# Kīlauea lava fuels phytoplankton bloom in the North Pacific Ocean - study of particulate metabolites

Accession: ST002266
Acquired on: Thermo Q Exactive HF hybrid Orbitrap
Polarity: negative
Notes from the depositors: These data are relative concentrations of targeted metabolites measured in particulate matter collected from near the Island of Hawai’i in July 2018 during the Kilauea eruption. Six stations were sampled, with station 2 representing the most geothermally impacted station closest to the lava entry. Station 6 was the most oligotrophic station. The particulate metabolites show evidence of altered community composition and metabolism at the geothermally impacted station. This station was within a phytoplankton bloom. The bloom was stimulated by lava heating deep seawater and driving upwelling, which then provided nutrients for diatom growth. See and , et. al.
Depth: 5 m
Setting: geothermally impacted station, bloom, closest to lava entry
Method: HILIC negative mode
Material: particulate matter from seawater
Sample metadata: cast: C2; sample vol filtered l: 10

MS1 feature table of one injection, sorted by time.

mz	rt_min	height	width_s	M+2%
172.8297	9.51	9.1e4	15	-
101.0233	9.51	4.6e4	7	-
215.0326	9.53	2.4e5	14	-
214.0804	9.53	1.7e5	17	-
150.9496	9.54	1.3e5	33	-
236.9867	9.54	1.1e5	10	-
168.8355	9.54	1.0e5	23	-
217.0296	9.54	9.5e4	15	-
109.0396	9.54	8.6e4	10	-
107.0352	9.54	6.9e4	8	-
60.9567	9.56	1.1e5	34	-
138.8592	9.57	1.7e5	34	-
114.9192	9.57	1.1e5	8	-
152.9468	9.57	1.0e5	17	-
137.8909	9.57	6.2e4	23	-
84.0079	9.57	6.1e4	12	-
162.8383	9.57	5.7e4	15	-
199.1698	9.57	5.6e4	10	-
98.0236	9.57	5.3e4	24	-
89.0232	9.59	8.5e4	29	-
228.9043	9.59	6.8e4	18	-
247.0609	9.59	5.7e4	9	-
234.9896	9.60	1.3e5	10	-
169.0976	9.60	5.6e4	4	-
106.0399	9.62	3.5e5	4	-
166.8347	9.62	1.4e5	32	-
244.0826	9.62	1.3e5	22	-
182.9295	9.62	7.0e4	15	-
230.9039	9.63	3.6e5	26	-
232.9011	9.63	2.0e5	25	-
152.9258	9.63	7.9e4	26	-
160.8413	9.63	6.0e4	23	-
112.9845	9.63	4.6e4	14	-
178.8331	9.65	9.5e4	25	-
120.9538	9.66	1.6e5	44	-
136.8797	9.66	1.5e5	8	-
61.0270	9.66	1.1e5	6	-
159.9046	9.68	3.2e5	35	-
227.7339	9.68	8.3e4	22	-
172.9104	9.68	5.8e4	18	-
